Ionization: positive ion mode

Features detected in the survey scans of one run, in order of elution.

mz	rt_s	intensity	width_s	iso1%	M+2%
606.592	891	2.8e1	14	-	-
562.527	891	2.4e1	6	-	-
304.972	891	1.8e1	5	-	-
674.670	891	1.3e1	3	-	-
145.958	891	3.6e1	7	-	-
527.226	891	2.2e1	5	-	-
101.505	891	1.7e1	6	-	-
662.648	891	1.3e1	7	-	-
448.251	892	5.4e1	12	-	-
540.186	892	4.2e1	9	-	-
542.192	892	2.5e1	8	-	-
662.660	892	1.7e1	8	-	-
620.602	892	2.6e1	4	-	-
648.635	892	1.9e1	5	-	-
595.600	892	1.6e1	5	-	-
578.198	892	1.4e1	5	-	-
182.962	893	4.0e1	6	-	-
302.980	893	3.0e1	5	-	-
592.583	893	2.4e1	9	58	-
686.641	893	1.5e1	4	-	-
691.463	893	1.5e1	4	-	-
535.501	893	1.4e1	5	-	-
965.523	893	1.1e1	7	-	-
522.501	893	2.8e1	10	-	-
290.606	893	2.5e1	12	-	-
620.611	893	2.3e1	9	-	-
480.446	893	2.2e1	4	-	-
101.508	893	1.4e1	7	-	-
485.286	893	1.4e1	6	-	-
767.457	893	1.1e1	5	-	-
101.964	893	1.1e1	7	-	-
634.627	894	2.7e1	7	-	-
685.122	894	2.3e1	3	-	-
113.964	894	1.3e1	10	-	-
508.486	895	3.5e1	22	-	-
632.609	895	2.5e1	11	-	-
578.188	895	1.5e1	6	-	-
670.630	895	1.5e1	5	-	-
454.445	895	1.3e1	9	-	-
538.538	895	3.6e1	6	-	-
506.474	895	3.3e1	10	-	-
548.520	895	2.2e1	4	-	-
270.594	895	2.2e1	7	-	-
660.636	895	1.5e1	5	-	-
547.500	895	1.1e1	9	-	-
145.955	896	3.4e1	12	-	-
524.513	896	2.5e1	11	-	-
537.518	896	1.5e1	3	-	-
158.964	896	1.5e1	10	-	-
521.495	896	1.2e1	3	-	-
612.633	896	1.1e1	6	-	-
102.126	896	1.1e1	6	-	-
678.674	896	1.1e1	6	-	-
552.540	896	3.1e1	7	-	-
562.537	896	2.9e1	5	-	-
286.904	896	2.5e1	8	-	-
467.278	896	2.4e1	6	-	-
646.630	896	1.8e1	9	-	-
625.643	896	1.4e1	9	-	-
607.189	896	1.2e1	5	-	-
569.597	896	1.0e1	5	-	-
568.582	897	2.8e1	8	-	-
512.516	897	2.4e1	13	-	-
630.596	897	2.0e1	3	-	-
537.194	897	1.9e1	3	-	-
146.981	897	1.6e1	8	-	-
500.512	897	1.3e1	6	-	-
575.532	897	1.2e1	3	-	-
592.574	897	2.9e1	12	-	-
506.464	897	2.4e1	8	-	-
532.472	897	2.2e1	3	-	-
509.476	897	1.8e1	5	-	-
138.976	897	1.8e1	11	-	-
535.490	897	1.1e1	5	-	-
311.262	898	5.5e1	5	-	-
245.882	898	4.5e1	13	-	-
576.546	898	3.0e1	19	-	-
590.561	898	2.9e1	16	-	-
482.472	898	2.4e1	7	-	-
647.433	898	1.9e1	5	-	-
433.226	898	1.8e1	7	-	-
567.576	898	1.3e1	3	-	-
549.510	898	1.2e1	6	-	-
639.130	898	2.8e1	3	-	-
674.643	898	1.7e1	4	-	-
581.590	898	1.6e1	7	-	-
551.529	898	1.6e1	3	-	-
284.908	899	4.4e1	7	-	-
534.497	899	2.9e1	7	-	-
271.096	899	2.8e1	7	-	-
182.189	899	1.2e1	7	-	-
548.503	899	3.5e1	3	-	-
618.586	899	2.2e1	4	-	-
642.477	899	1.8e1	5	-	-
507.461	899	1.4e1	6	-	-
499.497	899	1.2e1	4	-	-
185.988	899	1.0e1	4	-	-
620.613	900	3.0e1	4	-	-
496.491	900	2.6e1	7	-	-
552.539	900	2.4e1	6	-	-
483.267	900	1.9e1	9	-	-
337.163	900	1.7e1	4	-	-
113.518	900	1.4e1	6	-	-
542.190	900	1.9e1	3	-	-
533.491	900	1.4e1	4	-	-
149.023	900	1.1e1	7	-	-
207.026	900	1.0e1	3	-	-
182.963	901	4.9e1	4	-	-
510.503	901	3.2e1	14	-	-
537.186	901	2.5e1	4	-	-
302.977	901	2.4e1	5	-	-
492.455	901	1.8e1	7	-	-
535.507	901	1.7e1	3	-	-
603.566	901	1.1e1	4	-	-
270.092	901	4.3e1	4	-	-
550.537	901	3.1e1	5	-	-
520.482	901	2.9e1	3	-	-
609.616	901	2.1e1	4	-	-
484.485	901	2.1e1	6	-	-
470.470	901	2.0e1	8	-	-
113.963	901	1.6e1	3	-	-
572.516	901	1.3e1	3	-	-
536.178	901	1.2e1	5	-	-
715.190	902	2.1e1	5	-	-
286.907	902	2.0e1	5	-	-
927.235	902	1.5e1	4	-	-
651.648	902	1.4e1	6	-	-
513.513	902	1.2e1	4	-	-
928.255	902	1.1e1	7	-	-
145.956	902	5.1e1	10	-	-
566.562	902	3.9e1	9	-	-
582.588	902	2.4e1	3	-	-
543.207	902	2.3e1	3	-	-
554.425	902	2.3e1	2	-	-
648.635	902	2.3e1	2	-	-
244.883	902	2.3e1	4	-	-
578.177	902	1.7e1	4	-	-
207.015	902	1.0e1	4	-	-
540.548	903	2.9e1	6	-	-
618.596	903	2.4e1	3	-	-
449.256	903	2.2e1	6	-	-
574.542	903	2.0e1	4	-	-
707.116	903	1.2e1	7	-	-
622.623	903	3.6e1	7	-	-
568.572	903	3.0e1	7	-	-
540.188	903	2.3e1	3	-	-
638.649	903	2.0e1	4	-	-
581.569	903	1.9e1	4	-	-
500.513	903	1.5e1	3	-	-
663.670	903	1.4e1	3	-	-
245.880	904	4.5e1	21	-	-
610.617	904	2.5e1	7	-	-
616.570	904	2.2e1	5	-	-
614.574	904	2.0e1	6	-	-
523.511	904	1.7e1	6	-	-
633.624	904	1.6e1	5	-	-
147.954	904	1.3e1	10	-	-
497.500	904	1.3e1	5	-	-
520.488	904	3.8e1	19	-	-
548.515	904	3.2e1	10	-	-
650.672	904	2.3e1	5	-	-
518.469	904	1.9e1	6	-	-
593.577	904	1.5e1	3	-	-
527.542	904	1.4e1	5	-	-
103.956	904	1.4e1	5	-	-
165.992	905	4.7e1	11	-	-
646.635	905	2.5e1	4	-	-
607.588	905	2.2e1	3	-	-
509.486	905	2.0e1	9	-	-
678.674	905	1.6e1	5	-	-
464.412	905	1.2e1	6	-	-
691.676	905	1.1e1	4	-	-
284.911	905	4.4e1	9	-	-
534.497	905	3.5e1	5	-	-
560.528	905	3.2e1	9	-	-
586.530	905	3.0e1	10	-	-
527.232	905	2.7e1	7	-	-
494.464	905	2.6e1	6	-	-
624.641	905	2.4e1	11	-	-
167.985	905	1.7e1	6	-	-
542.558	905	1.4e1	3	-	-
656.595	905	1.3e1	6	-	-
136.023	905	1.1e1	4	-	-
686.631	905	1.1e1	4	73	-
700.669	905	1.0e1	6	-	-
577.548	906	2.4e1	7	-	-
563.535	906	2.3e1	5	-	-
565.555	906	1.7e1	5	-	-
595.584	906	1.6e1	7	-	-
125.974	906	1.4e1	7	-	-
102.508	906	1.3e1	7	-	-
111.277	906	1.0e1	10	-	-
559.380	906	3.5e1	13	-	-
496.481	906	3.4e1	6	-	-
453.777	906	3.3e1	22	-	-
114.016	906	3.0e1	4	-	-
678.690	906	2.4e1	9	-	-
484.476	906	2.0e1	4	-	-
113.966	906	1.9e1	7	-	-
639.653	906	1.6e1	5	-	-
670.624	906	1.5e1	4	-	-
706.730	906	1.4e1	5	-	-
138.980	907	3.6e1	14	-	-
608.612	907	3.5e1	15	-	-
607.599	907	2.2e1	5	-	-
630.592	907	2.2e1	10	-	-
598.437	907	2.0e1	4	-	-
494.801	907	1.8e1	4	-	-
504.449	907	1.4e1	3	-	-
338.330	907	1.2e1	6	-	-
620.607	907	3.5e1	9	-	-
633.611	907	2.3e1	5	-	-
467.273	907	2.3e1	6	-	-
146.984	907	1.8e1	3	-	-
621.619	907	1.7e1	12	-	-
690.662	907	1.6e1	4	-	-
704.689	907	1.5e1	3	-	-
604.574	908	3.5e1	8	-	-
593.582	908	2.3e1	3	-	-
156.990	908	2.3e1	9	-	-
610.628	908	2.2e1	7	-	-
544.482	908	1.7e1	11	-	-
649.645	908	1.7e1	8	-	-
101.963	908	1.4e1	4	-	-
486.495	908	1.1e1	6	-	-
569.585	908	1.1e1	4	-	-
510.501	908	3.7e1	3	-	-
558.505	908	2.3e1	6	-	-
567.555	908	1.7e1	7	-	-
527.538	908	1.7e1	5	-	-
716.714	908	1.2e1	4	-	-
512.515	909	3.1e1	8	-	-
468.456	909	1.9e1	10	-	-
449.265	909	1.7e1	4	-	-
628.566	909	1.7e1	6	-	-
635.627	909	1.5e1	4	-	-
246.878	909	1.3e1	4	-	-
142.991	909	5.1e1	21	-	-
522.497	909	3.9e1	14	-	-
592.581	909	3.8e1	3	-	-
566.565	909	3.6e1	5	-	-
554.560	909	3.0e1	18	-	-
574.528	909	2.6e1	11	-	-
100.958	909	2.5e1	26	-	-
650.662	909	2.5e1	5	-	-
664.663	909	2.4e1	6	-	-
551.532	909	1.8e1	5	-	-
165.990	910	5.6e1	21	-	-
145.956	910	5.3e1	5	-	-
632.609	910	3.0e1	8	-	-
634.615	910	2.9e1	5	-	-
644.607	910	2.5e1	11	-	-
672.635	910	2.3e1	6	-	-
448.247	910	2.0e1	4	-	-
715.194	910	1.9e1	4	-	-
125.970	910	1.8e1	3	-	-
665.677	910	1.2e1	4	-	-
528.547	910	1.1e1	7	-	-
646.630	910	3.2e1	9	-	-
572.529	910	2.6e1	10	-	-
167.988	910	2.1e1	15	-	-
537.523	910	1.9e1	5	-	-
612.556	910	1.8e1	6	-	-
483.466	910	1.3e1	5	-	-
223.988	911	3.9e1	20	-	-
114.014	911	3.6e1	18	-	-
101.008	911	3.4e1	38	-	-
618.597	911	2.9e1	3	-	-
244.878	911	2.1e1	3	-	-
603.572	911	1.6e1	6	-	-
103.960	911	1.2e1	11	-	-
182.194	911	1.2e1	4	-	-
594.597	911	4.7e1	3	-	-
624.633	911	4.2e1	3	-	-
674.653	911	2.2e1	12	-	-
648.626	912	3.1e1	6	-	-
518.469	912	1.7e1	3	-	-
562.533	912	3.6e1	3	-	-
622.619	912	3.5e1	11	55	-
662.650	912	3.3e1	8	-	-
648.640	912	3.3e1	5	-	-
600.536	912	2.4e1	7	-	-
110.018	912	2.4e1	24	-	-
641.135	912	1.3e1	6	-	-
514.515	912	1.2e1	7	-	-
552.536	913	4.3e1	4	-	-
576.552	913	3.7e1	5	-	-
494.811	913	2.4e1	4	-	-
286.908	913	2.4e1	9	-	-
628.580	913	2.3e1	3	-	-
702.695	913	2.1e1	4	-	-
547.499	913	1.8e1	3	-	-
521.485	913	1.8e1	4	-	-
207.020	913	1.6e1	3	-	-
651.647	913	1.3e1	8	-	-
530.467	913	1.1e1	3	-	-
967.565	913	1.1e1	6	-	-
578.567	913	3.8e1	11	-	-
646.620	913	2.9e1	5	-	-
656.615	913	2.0e1	4	-	-
587.541	913	1.4e1	5	-	-
112.968	913	1.4e1	5	-	-
677.669	913	1.3e1	7	-	-
471.328	914	5.7e1	12	-	-
117.962	914	3.0e1	31	-	-
256.914	914	2.5e1	11	-	-
556.576	914	2.0e1	6	-	-
555.559	914	1.8e1	6	-	-
574.526	914	3.4e1	6	-	-
582.591	914	3.1e1	5	-	-
498.505	914	2.4e1	5	-	-
595.598	914	2.2e1	3	-	-
529.244	914	2.2e1	4	-	-
111.937	914	1.4e1	5	-	-
679.664	914	1.3e1	4	-	-
229.143	914	1.3e1	3	-	-
700.637	914	1.2e1	6	-	-
188.976	914	1.1e1	6	-	-
620.611	915	4.3e1	5	-	-
560.517	915	3.3e1	8	-	-
621.616	915	2.8e1	6	-	-
511.502	915	2.2e1	4	-	-
704.699	915	1.8e1	6	-	-
689.667	915	1.5e1	9	-	-
714.684	915	1.3e1	4	-	-
612.641	915	1.2e1	5	-	-
606.596	915	4.2e1	18	-	-
610.627	915	4.2e1	3	-	-
508.272	915	3.6e1	15	-	-
583.602	915	2.6e1	5	-	-
555.573	915	2.3e1	10	-	-
113.516	915	1.8e1	23	-	-
468.450	915	1.7e1	3	-	-
313.906	915	1.6e1	15	-	-
702.681	915	1.4e1	6	-	-
124.965	915	1.3e1	6	-	-
709.122	915	1.3e1	6	-	-
125.974	915	1.2e1	9	-	-
224.989	915	1.1e1	10	-	-
113.968	915	1.1e1	4	-	-
522.505	916	4.7e1	6	-	-
632.604	916	3.9e1	6	-	-
508.486	916	3.8e1	17	-	-
496.480	916	3.3e1	11	-	-
506.254	916	2.9e1	4	-	-
472.327	916	1.9e1	5	-	-
101.966	916	1.8e1	11	-	-
111.775	916	1.2e1	4	-	-
550.526	916	5.0e1	9	-	-
638.643	916	2.8e1	3	-	-
662.649	916	2.5e1	3	-	-
539.544	916	2.4e1	5	-	-
185.994	916	1.6e1	7	-	-
510.495	917	4.5e1	8	-	-
554.555	917	4.3e1	9	-	-
284.914	917	3.9e1	8	-	-
549.512	917	2.7e1	13	-	-
688.662	917	2.3e1	8	-	-
544.475	917	2.1e1	15	-	-
494.809	917	2.0e1	5	-	-
665.691	917	1.6e1	5	-	-
528.552	917	1.3e1	3	-	-
137.969	917	1.3e1	6	-	-
928.227	917	1.3e1	4	-	-
284.909	917	4.1e1	4	-	-
156.994	917	2.2e1	4	-	-
561.522	917	2.0e1	10	-	-
661.662	917	1.5e1	3	-	-
301.144	917	1.3e1	3	-	-
520.481	918	3.8e1	18	-	-
568.186	918	2.4e1	3	-	-
582.206	918	2.8e1	4	-	-
559.386	918	2.6e1	8	-	-
371.100	919	3.7e1	2	-	-
506.468	919	3.2e1	10	-	-
492.453	919	1.8e1	4	-	-
338.341	919	1.2e1	4	-	-
154.969	919	1.1e1	10	-	-
566.558	919	4.4e1	8	-	-
546.498	919	3.2e1	16	-	-
110.016	919	2.6e1	7	-	-
527.540	919	1.9e1	9	-	-
649.635	919	1.8e1	5	-	-
113.961	919	1.8e1	3	-	-
625.641	919	1.8e1	5	-	-
513.507	919	1.5e1	5	-	-
102.126	919	1.4e1	4	-	-
545.487	919	1.1e1	5	-	-
564.550	920	5.7e1	17	-	-
245.878	920	4.4e1	4	-	-
634.629	920	4.3e1	20	-	-
704.687	920	2.0e1	5	-	-
700.650	920	1.3e1	5	-	-
182.963	920	5.4e1	22	-	-
522.494	920	3.9e1	2	-	-
632.609	920	3.9e1	4	-	-
618.595	920	3.6e1	7	-	-
587.532	920	1.8e1	10	-	-
677.687	920	1.6e1	7	-	-
538.528	921	5.6e1	8	-	-
